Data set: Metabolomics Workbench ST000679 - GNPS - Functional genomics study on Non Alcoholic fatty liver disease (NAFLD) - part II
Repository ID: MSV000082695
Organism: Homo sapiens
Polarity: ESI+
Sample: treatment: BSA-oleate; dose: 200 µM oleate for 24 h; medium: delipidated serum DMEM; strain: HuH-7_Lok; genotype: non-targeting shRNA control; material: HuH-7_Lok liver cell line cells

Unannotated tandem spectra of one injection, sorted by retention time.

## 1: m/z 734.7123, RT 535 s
# Ion m/z,I(rel) (%)
59.064,8
184.074,17
435.349,10
437.362,9
463.378,39
491.410,18
493.426,5
519.444,10
547.469,38
615.631,4
633.636,23
699.612,12
717.621,7
734.707,100

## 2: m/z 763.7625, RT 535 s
# Ion m/z,I(rel) (%)
59.064,10
88.113,24
184.074,22
185.074,5
447.334,14
578.513,11
578.540,6
632.652,7
655.559,4
658.624,6
658.652,12
676.669,9
761.148,5
763.766,100

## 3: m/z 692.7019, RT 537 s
# Ion m/z,I(rel) (%)
59.063,11
301.143,4
302.143,3
317.287,4
341.306,5
369.334,6
391.319,5
413.267,13
414.270,19
577.520,22
657.584,14
674.679,5
675.596,7
692.703,100

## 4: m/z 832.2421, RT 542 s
# Ion m/z,I(rel) (%)
221.084,4
281.052,7
341.020,3
355.069,21
415.032,1
429.090,3
503.105,4
577.118,1
647.593,1
691.660,5
772.614,2
774.596,1
815.690,1
832.241,100

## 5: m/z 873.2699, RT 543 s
# Ion m/z,I(rel) (%)
184.074,23
339.284,5
547.481,6
573.463,5
573.494,14
574.495,7
575.506,27
591.511,5
601.518,19
603.516,5
688.629,7
838.688,7
855.741,22
873.267,100

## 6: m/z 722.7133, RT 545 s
# Ion m/z,I(rel) (%)
59.063,5
395.318,3
409.331,5
423.349,100
437.364,4
451.380,11
522.525,11
535.470,3
540.535,4
603.535,49
617.553,5
687.615,17
704.690,4
705.613,7

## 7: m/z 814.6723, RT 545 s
# Ion m/z,I(rel) (%)
184.072,6
197.080,11
522.463,6
523.468,11
524.475,15
525.477,15
550.491,4
551.495,7
553.512,3
613.570,3
629.550,17
779.713,2
797.709,8
814.672,100

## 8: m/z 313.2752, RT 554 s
# Ion m/z,I(rel) (%)
57.071,2
71.086,1
81.073,1
91.055,22
121.025,1
149.023,30
205.087,9
239.235,2
253.250,1
257.244,2
313.274,100

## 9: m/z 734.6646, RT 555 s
# Ion m/z,I(rel) (%)
184.073,67
185.076,5
337.276,4
411.345,5
435.353,4
435.373,5
437.384,4
437.401,7
467.397,5
549.490,5
603.527,7
699.630,100
717.617,6
717.654,8

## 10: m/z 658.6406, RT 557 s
# Ion m/z,I(rel) (%)
360.351,14
640.629,100
658.646,69

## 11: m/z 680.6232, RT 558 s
# Ion m/z,I(rel) (%)
264.268,2
265.273,3
266.277,1
292.301,2
293.302,3
294.308,1
439.201,1
495.267,5
551.327,6
607.393,8
644.661,4
662.672,36
663.453,25
680.622,100

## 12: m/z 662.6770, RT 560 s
# Ion m/z,I(rel) (%)
264.269,1
265.270,2
266.277,1
268.297,3
293.304,1
294.315,3
296.328,6
314.340,2
339.291,3
368.386,1
547.469,1
644.670,21
645.542,1
662.673,100

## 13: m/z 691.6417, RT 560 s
# Ion m/z,I(rel) (%)
301.141,37
409.386,14
413.265,100

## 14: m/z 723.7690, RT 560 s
# Ion m/z,I(rel) (%)
311.259,3
339.290,8
340.294,8
423.383,8
424.387,12
451.414,4
452.419,7
688.632,100
706.641,7

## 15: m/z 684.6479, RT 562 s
# Ion m/z,I(rel) (%)
299.258,15
313.270,4
327.288,6
367.336,13
385.345,9
397.366,7
411.383,8
425.398,13
467.412,5
649.607,100
684.643,63

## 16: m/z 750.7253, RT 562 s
# Ion m/z,I(rel) (%)
451.378,80
465.393,22
479.411,100
493.423,13
505.423,14
507.441,43
519.440,27
533.456,17
535.473,16
547.471,36
561.485,16
575.504,32
603.535,20
715.652,35

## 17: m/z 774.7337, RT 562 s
# Ion m/z,I(rel) (%)
184.073,3
236.235,6
264.268,14
474.465,6
502.498,9
505.424,6
522.525,37
540.531,5
739.654,5
756.721,100
757.663,6
774.728,98

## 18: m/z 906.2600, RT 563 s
# Ion m/z,I(rel) (%)
355.072,12
429.088,17
575.503,7
588.512,6
589.519,39
603.530,26
604.538,8
605.519,9
606.514,8
617.552,8
870.762,13
871.766,23
889.791,14
906.260,100

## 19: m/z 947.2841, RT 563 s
# Ion m/z,I(rel) (%)
59.063,4
88.115,1
101.109,1
575.486,4
576.509,1
577.515,5
601.519,11
602.518,1
603.523,4
691.461,2
883.797,2
911.806,7
947.290,100

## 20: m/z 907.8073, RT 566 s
# Ion m/z,I(rel) (%)
59.063,3
575.505,1
576.507,2
589.518,11
590.523,21
592.539,2
602.522,2
603.535,6
604.538,13
608.525,1
618.554,2
872.778,16
890.789,7
907.802,100

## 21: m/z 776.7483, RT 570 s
# Ion m/z,I(rel) (%)
284.296,5
477.395,9
479.410,6
494.495,14
504.516,5
505.428,11
507.442,12
512.504,5
522.526,46
533.457,6
540.537,18
547.471,5
758.741,25
776.738,100

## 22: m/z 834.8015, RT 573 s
# Ion m/z,I(rel) (%)
88.113,13
339.288,3
521.456,16
534.485,14
535.490,26
547.471,14
549.487,100
551.503,3
575.502,39
577.520,11
603.534,14
817.740,35

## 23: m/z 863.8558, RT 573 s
# Ion m/z,I(rel) (%)
88.112,10
197.080,4
563.485,12
564.472,11
565.482,4
577.518,10
578.522,6
591.527,15
603.541,9
604.534,23
758.736,5
776.746,6
846.722,5
863.851,100

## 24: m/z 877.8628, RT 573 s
# Ion m/z,I(rel) (%)
549.489,5
575.505,12
576.508,7
577.518,100
578.506,34
579.493,4
590.519,5
591.518,5
603.531,37
604.533,21
605.547,17
795.647,7
859.773,30
860.759,5

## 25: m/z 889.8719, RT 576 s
# Ion m/z,I(rel) (%)
88.113,20
575.498,5
576.506,8
577.514,6
578.521,7
590.486,10
591.498,17
603.531,14
604.536,8
784.747,22
802.760,9
854.726,4
872.747,13
889.868,100

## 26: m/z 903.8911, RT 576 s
# Ion m/z,I(rel) (%)
88.112,4
102.128,9
575.502,5
577.516,3
603.532,100
604.531,34
605.517,8
631.567,5
868.736,3
885.783,25
886.768,10

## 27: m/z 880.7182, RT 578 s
# Ion m/z,I(rel) (%)
563.502,42
565.517,14
575.499,25
577.518,46
579.513,27
580.499,19
581.501,20
589.520,12
591.534,100
593.525,26
605.549,27
607.522,21
845.755,23
863.751,41

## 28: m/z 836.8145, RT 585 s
# Ion m/z,I(rel) (%)
88.113,31
537.454,4
549.488,100
551.502,5
563.468,5
577.518,96
651.537,4
819.717,7

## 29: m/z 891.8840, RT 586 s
# Ion m/z,I(rel) (%)
88.113,22
522.523,4
576.510,2
577.516,6
578.520,7
591.498,5
592.500,7
593.513,2
603.537,3
604.536,7
618.517,3
804.780,19
874.752,5
891.881,100

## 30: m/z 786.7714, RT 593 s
# Ion m/z,I(rel) (%)
184.073,28
236.239,3
264.268,43
280.263,2
402.409,3
502.497,33
530.531,4
768.729,2
768.763,6
786.761,100

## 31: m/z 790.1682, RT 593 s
# Ion m/z,I(rel) (%)
184.074,25
491.415,32
493.419,16
517.416,14
519.438,48
521.453,100
523.470,9
545.445,13
547.459,20
547.479,22
549.486,9
573.494,14
605.546,55
649.519,35

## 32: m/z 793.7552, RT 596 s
# Ion m/z,I(rel) (%)
493.425,30
494.429,50
496.444,23
519.441,26
520.445,50
521.456,53
522.459,93
524.476,29
547.472,24
548.475,53
549.487,48
550.491,100
576.506,26
578.523,37

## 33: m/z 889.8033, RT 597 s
# Ion m/z,I(rel) (%)
88.113,15
313.272,6
339.290,8
340.293,5
575.502,18
576.506,32
577.518,54
578.522,100
590.482,10
603.533,22
604.537,46
606.550,8
854.725,11
872.742,36

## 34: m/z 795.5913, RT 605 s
# Ion m/z,I(rel) (%)
494.427,5
495.440,45
496.444,67
521.455,60
522.459,90
523.471,53
524.474,87
549.487,56
550.490,100
551.501,9
552.507,19
577.518,25
578.522,59
778.699,6

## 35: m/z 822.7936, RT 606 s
# Ion m/z,I(rel) (%)
521.456,51
522.459,95
523.461,92
548.475,50
549.481,76
550.489,98
551.492,100
575.503,20
576.506,62
577.509,77
578.522,25
579.524,32
604.538,30
605.541,45

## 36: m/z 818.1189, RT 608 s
# Ion m/z,I(rel) (%)
237.222,5
495.440,9
519.438,16
521.452,14
535.476,5
545.468,7
547.469,44
549.488,100
551.497,6
573.479,16
575.505,17
577.518,8
603.515,7
801.681,5

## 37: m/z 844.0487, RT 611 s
# Ion m/z,I(rel) (%)
233.189,8
313.276,7
521.456,21
545.460,33
547.471,19
549.484,12
571.472,11
573.487,36
575.504,100
577.516,21
577.548,5
601.521,13
603.511,7
827.728,9

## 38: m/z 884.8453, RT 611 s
# Ion m/z,I(rel) (%)
311.259,10
339.290,11
561.489,74
563.505,26
575.504,100
585.489,46
587.504,22
589.520,18
599.504,24
613.520,49
615.536,13
625.519,9
866.836,19
867.745,44

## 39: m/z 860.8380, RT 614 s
# Ion m/z,I(rel) (%)
339.291,8
535.473,16
547.473,11
549.490,9
561.487,100
563.503,48
573.489,13
575.502,88
587.504,11
589.518,89
601.519,33
603.534,41
629.552,7
843.744,30

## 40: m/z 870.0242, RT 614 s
# Ion m/z,I(rel) (%)
233.189,35
547.472,99
561.492,34
563.505,31
571.477,24
575.506,47
577.530,16
587.504,16
589.522,36
599.510,24
601.514,100
603.537,86
629.569,16
853.728,22

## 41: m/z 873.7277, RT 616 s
# Ion m/z,I(rel) (%)
549.487,61
550.490,75
573.487,59
574.490,75
575.502,33
576.506,50
578.522,27
600.507,30
601.519,27
602.521,48
603.533,73
604.536,100
628.538,24
856.747,47

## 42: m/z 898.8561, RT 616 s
# Ion m/z,I(rel) (%)
271.242,13
289.253,19
311.258,14
339.289,23
547.472,15
549.488,13
573.487,20
575.501,100
599.501,78
601.516,69
603.532,54
627.533,63
863.749,18
881.758,72

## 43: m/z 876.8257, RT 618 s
# Ion m/z,I(rel) (%)
575.504,41
576.507,97
577.510,100
603.535,19
604.539,59
605.542,68
859.768,16
873.990,3

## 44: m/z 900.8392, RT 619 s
# Ion m/z,I(rel) (%)
575.503,39
576.507,95
577.510,100
578.522,16
579.525,15
600.507,36
601.512,57
603.529,26
604.536,15
605.542,16
627.532,18
628.538,27
629.542,35
883.768,54

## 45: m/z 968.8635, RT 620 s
# Ion m/z,I(rel) (%)
88.113,14
575.510,3
577.522,10
579.531,2
603.536,2
629.566,1
655.555,1
669.512,1
669.601,1
695.554,1
951.800,5
968.854,100

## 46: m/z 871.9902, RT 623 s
# Ion m/z,I(rel) (%)
289.256,7
339.286,8
548.469,6
549.486,57
572.579,5
573.485,57
575.505,36
577.510,10
599.499,12
601.519,29
602.528,10
603.538,100
854.725,6
855.736,12

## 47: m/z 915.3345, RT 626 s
# Ion m/z,I(rel) (%)
590.522,7
591.529,10
592.534,4
604.538,7
605.544,10
610.872,31
611.878,34
612.884,22
613.891,7
614.528,5
615.530,8
632.634,9
633.639,4
915.336,100

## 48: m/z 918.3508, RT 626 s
# Ion m/z,I(rel) (%)
612.882,9
613.892,78
614.894,8
918.355,100

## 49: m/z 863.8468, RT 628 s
# Ion m/z,I(rel) (%)
550.492,9
563.503,73
564.506,100
575.504,17
576.508,32
577.519,42
578.522,68
589.519,32
590.523,59
591.535,21
592.538,42
603.535,25
604.538,50
846.764,13

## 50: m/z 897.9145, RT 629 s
# Ion m/z,I(rel) (%)
264.268,56
311.264,40
339.286,27
551.504,44
575.510,75
601.523,42
612.599,35
612.617,44
613.607,57
615.548,100
628.550,28
867.748,47
879.770,49
894.878,32

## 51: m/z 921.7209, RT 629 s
# Ion m/z,I(rel) (%)
88.114,100
89.117,11
577.528,5
603.539,6
918.770,3

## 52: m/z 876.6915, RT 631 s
# Ion m/z,I(rel) (%)
265.253,8
549.488,13
575.504,14
577.517,100
578.529,8
578.906,8
579.096,7
579.278,6
579.457,7
603.532,71
605.544,18
631.566,7
859.773,22
874.002,5

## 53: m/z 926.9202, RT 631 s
# Ion m/z,I(rel) (%)
205.196,6
271.243,12
289.254,18
339.290,22
575.505,8
577.520,6
601.520,9
603.533,100
627.533,73
629.551,11
653.552,6
655.565,8
891.781,10
909.790,42

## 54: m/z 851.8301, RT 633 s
# Ion m/z,I(rel) (%)
549.488,9
550.492,15
551.504,40
552.507,67
577.519,58
578.522,100
579.533,5
580.538,10
605.552,3
606.554,8
834.756,4

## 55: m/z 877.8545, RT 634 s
# Ion m/z,I(rel) (%)
265.253,5
550.492,5
575.503,8
576.506,14
577.517,81
578.520,100
603.533,51
604.536,73
605.551,7
606.552,17
860.778,17
874.999,5

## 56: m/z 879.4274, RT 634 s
# Ion m/z,I(rel) (%)
577.518,21
578.522,70
579.526,100
580.530,58
603.531,6
604.538,29
605.542,48
606.546,33
607.554,6
862.783,5

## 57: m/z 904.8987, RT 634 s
# Ion m/z,I(rel) (%)
265.253,4
266.256,3
340.294,3
576.507,3
577.510,4
603.533,51
604.537,97
605.539,100
633.571,3
887.798,23
901.933,4

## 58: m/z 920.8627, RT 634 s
# Ion m/z,I(rel) (%)
59.062,1
88.114,13
577.517,2
578.521,3
579.533,1
603.536,1
604.524,1
614.612,1
859.770,1
860.775,2
860.806,1
920.860,100

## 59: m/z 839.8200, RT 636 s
# Ion m/z,I(rel) (%)
537.489,11
538.490,21
551.503,28
552.507,52
565.519,47
566.521,100
579.534,7
580.537,15
594.553,6

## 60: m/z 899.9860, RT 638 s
# Ion m/z,I(rel) (%)
575.508,28
576.486,21
576.523,14
577.521,100
600.500,30
601.520,78
602.507,20
603.546,31
617.542,18
627.511,16
627.542,23
628.546,11
629.554,26
883.777,13
